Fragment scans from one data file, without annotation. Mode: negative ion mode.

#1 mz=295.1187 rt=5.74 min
peak|mass|Relative intensity
1|295.119|100

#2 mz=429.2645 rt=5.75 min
peak|mass|Relative intensity
1|429.265|100

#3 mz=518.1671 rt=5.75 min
peak|mass|Relative intensity
1|518.167|100

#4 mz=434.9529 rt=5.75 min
peak|mass|Relative intensity
1|96.960|17
2|202.079|13
3|327.023|12
4|362.999|24
5|398.976|51
6|434.953|100

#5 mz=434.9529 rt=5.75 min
peak|mass|Relative intensity
1|96.960|16
2|362.999|19
3|398.976|41
4|434.952|100

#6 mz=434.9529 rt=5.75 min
peak|mass|Relative intensity
1|362.999|19
2|398.976|43
3|434.953|100

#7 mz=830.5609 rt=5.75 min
peak|mass|Relative intensity
1|826.560|22
2|827.565|10
3|830.561|100

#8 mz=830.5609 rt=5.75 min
peak|mass|Relative intensity
1|412.293|43
2|710.519|17
3|740.530|100
4|741.533|12
5|784.556|95
6|785.560|11

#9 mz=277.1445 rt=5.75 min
peak|mass|Relative intensity
1|277.145|100

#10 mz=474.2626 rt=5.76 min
peak|mass|Relative intensity
1|474.263|100

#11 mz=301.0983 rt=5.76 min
peak|mass|Relative intensity
1|301.098|100

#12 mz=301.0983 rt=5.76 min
peak|mass|Relative intensity
1|286.075|40
2|301.098|100

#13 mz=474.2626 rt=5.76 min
peak|mass|Relative intensity
1|277.217|73
2|474.263|100

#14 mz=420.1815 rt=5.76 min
peak|mass|Relative intensity
1|420.182|100

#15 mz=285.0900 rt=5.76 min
peak|mass|Relative intensity
1|285.090|100

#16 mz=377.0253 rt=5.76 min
peak|mass|Relative intensity
1|126.905|51
2|202.079|4
3|333.036|21
4|377.026|100

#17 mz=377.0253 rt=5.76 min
peak|mass|Relative intensity
1|126.905|54
2|333.036|20
3|377.026|100

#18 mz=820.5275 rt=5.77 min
peak|mass|Relative intensity
1|202.079|5
2|394.282|9
3|412.293|34
4|710.517|14
5|713.500|13
6|740.529|76
7|741.532|8
8|757.526|6
9|784.555|23
10|820.529|100

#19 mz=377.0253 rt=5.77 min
peak|mass|Relative intensity
1|377.025|100

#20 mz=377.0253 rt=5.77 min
peak|mass|Relative intensity
1|126.905|49
2|202.079|2
3|333.036|20
4|377.025|100

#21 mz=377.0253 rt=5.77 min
peak|mass|Relative intensity
1|126.905|58
2|333.036|21
3|377.025|100

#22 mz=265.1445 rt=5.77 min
peak|mass|Relative intensity
1|265.145|100

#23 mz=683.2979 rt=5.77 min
peak|mass|Relative intensity
1|683.298|100

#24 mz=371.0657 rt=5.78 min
peak|mass|Relative intensity
1|371.066|100

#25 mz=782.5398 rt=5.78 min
peak|mass|Relative intensity
1|782.540|100

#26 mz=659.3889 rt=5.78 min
peak|mass|Relative intensity
1|202.079|12
2|596.393|12
3|659.389|100

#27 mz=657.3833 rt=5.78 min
peak|mass|Relative intensity
1|73.043|5
2|202.079|6
3|323.208|1
4|341.219|5
5|469.340|3
6|594.388|15
7|595.388|1
8|657.383|100

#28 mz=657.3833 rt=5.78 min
peak|mass|Relative intensity
1|73.043|5
2|202.079|17
3|203.083|3
4|594.387|13
5|657.383|100

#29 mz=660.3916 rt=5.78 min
peak|mass|Relative intensity
1|660.391|100

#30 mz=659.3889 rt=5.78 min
peak|mass|Relative intensity
1|101.024|5
2|118.051|4
3|145.963|4
4|161.046|4
5|179.056|8
6|181.072|20
7|202.079|21
8|420.182|8
9|422.197|43
10|423.201|11
11|438.192|5
12|594.387|11
13|595.390|4
14|630.364|38
15|631.367|13
16|632.362|13
17|633.365|5
18|640.393|72
19|641.396|24
20|642.399|6
21|657.383|100
22|659.389|8

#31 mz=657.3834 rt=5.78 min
peak|mass|Relative intensity
1|594.387|10
2|595.390|3
3|630.364|42
4|631.367|15
5|632.362|14
6|633.364|5
7|640.393|67
8|641.396|22
9|642.399|5
10|657.383|100

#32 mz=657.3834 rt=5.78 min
peak|mass|Relative intensity
1|88.041|7
2|202.079|100
3|202.102|6
4|203.082|15
5|228.171|7
6|327.206|4
7|469.337|6
8|594.388|55
9|657.382|8

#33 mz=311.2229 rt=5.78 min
peak|mass|Relative intensity
1|157.087|13
2|311.224|100

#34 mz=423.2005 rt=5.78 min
peak|mass|Relative intensity
1|175.028|8
2|175.077|6
3|176.035|13
4|177.039|6
5|202.079|7
6|244.098|21
7|245.101|25
8|285.060|6
9|310.073|9
10|311.076|16
11|352.119|8
12|353.124|42
13|354.130|52
14|423.202|100

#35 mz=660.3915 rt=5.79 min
peak|mass|Relative intensity
1|660.391|100

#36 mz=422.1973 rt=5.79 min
peak|mass|Relative intensity
1|422.197|100

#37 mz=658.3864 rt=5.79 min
peak|mass|Relative intensity
1|657.383|100
2|658.386|36

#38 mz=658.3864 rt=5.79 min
peak|mass|Relative intensity
1|88.040|10
2|202.079|36
3|210.161|12
4|228.172|13
5|341.219|26
6|342.222|26
7|470.343|27
8|595.391|100
9|658.387|20

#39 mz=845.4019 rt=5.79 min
peak|mass|Relative intensity
1|845.402|100

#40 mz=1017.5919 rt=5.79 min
peak|mass|Relative intensity
1|1017.592|100

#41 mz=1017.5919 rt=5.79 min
peak|mass|Relative intensity
1|175.027|32
2|175.076|32
3|176.035|52
4|177.092|5
5|189.043|29
6|202.079|9
7|229.074|5
8|244.097|42
9|284.056|24
10|310.072|56
11|336.124|6
12|352.117|21
13|353.126|51
14|422.196|100
15|423.199|5

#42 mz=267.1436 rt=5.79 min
peak|mass|Relative intensity
1|265.148|100
2|267.144|4

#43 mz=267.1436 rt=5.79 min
peak|mass|Relative intensity
1|96.960|3
2|98.956|14
3|98.964|3
4|202.079|4
5|267.145|100

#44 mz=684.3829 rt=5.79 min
peak|mass|Relative intensity
1|684.383|100

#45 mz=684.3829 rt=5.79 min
peak|mass|Relative intensity
1|88.988|100
2|175.027|38
3|176.033|20
4|191.022|4
5|192.030|8
6|202.079|9
7|341.219|4
8|351.110|4
9|352.117|9
10|353.123|8
11|527.147|6
12|528.149|17
13|546.159|10
14|594.386|7
15|597.220|17
16|615.231|7

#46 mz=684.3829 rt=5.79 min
peak|mass|Relative intensity
1|88.988|100
2|202.079|9
3|594.387|13

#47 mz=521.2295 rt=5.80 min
peak|mass|Relative intensity
1|202.079|10
2|363.135|13
3|364.143|23
4|391.167|10
5|408.169|11
6|449.224|11
7|477.239|38
8|521.227|100

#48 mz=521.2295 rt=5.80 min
peak|mass|Relative intensity
1|521.229|100

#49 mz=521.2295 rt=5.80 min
peak|mass|Relative intensity
1|152.996|24
2|202.079|16
3|280.098|17
4|364.143|16
5|477.233|43
6|521.223|100

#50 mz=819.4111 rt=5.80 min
peak|mass|Relative intensity
1|819.411|100

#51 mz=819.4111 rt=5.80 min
peak|mass|Relative intensity
1|96.960|7
2|265.148|100
3|553.255|6

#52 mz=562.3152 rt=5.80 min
peak|mass|Relative intensity
1|562.315|100

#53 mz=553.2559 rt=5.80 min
peak|mass|Relative intensity
1|202.079|6
2|265.148|14
3|278.221|3
4|321.087|5
5|323.141|3
6|335.102|3
7|337.157|3
8|353.114|5
9|364.143|9
10|378.159|7
11|379.129|4
12|396.170|6
13|408.169|5
14|433.213|7
15|447.230|6
16|459.192|25
17|491.218|61
18|492.221|4
19|503.298|9
20|509.228|12
21|535.247|4
22|553.257|100

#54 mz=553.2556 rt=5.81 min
peak|mass|Relative intensity
1|202.079|18
2|279.078|9
3|293.094|9
4|321.087|21
5|322.134|9
6|323.142|11
7|337.157|13
8|363.130|12
9|364.143|13
10|378.159|9
11|396.170|10
12|408.170|8
13|433.214|17
14|447.230|18
15|459.192|58
16|491.218|100
17|509.229|24
18|553.255|11

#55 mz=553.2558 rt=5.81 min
peak|mass|Relative intensity
1|553.256|100

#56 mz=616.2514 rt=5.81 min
peak|mass|Relative intensity
1|616.251|100

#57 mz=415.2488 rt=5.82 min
peak|mass|Relative intensity
1|415.249|100

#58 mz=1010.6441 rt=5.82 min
peak|mass|Relative intensity
1|1010.644|100

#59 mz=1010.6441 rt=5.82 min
peak|mass|Relative intensity
1|150.069|29
2|194.059|45
3|415.249|100
4|416.252|7

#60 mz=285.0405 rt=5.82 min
peak|mass|Relative intensity
1|285.041|100

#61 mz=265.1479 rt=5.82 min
peak|mass|Relative intensity
1|96.960|19
2|265.148|100

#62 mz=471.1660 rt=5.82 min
peak|mass|Relative intensity
1|471.166|100

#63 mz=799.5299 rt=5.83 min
peak|mass|Relative intensity
1|799.530|100
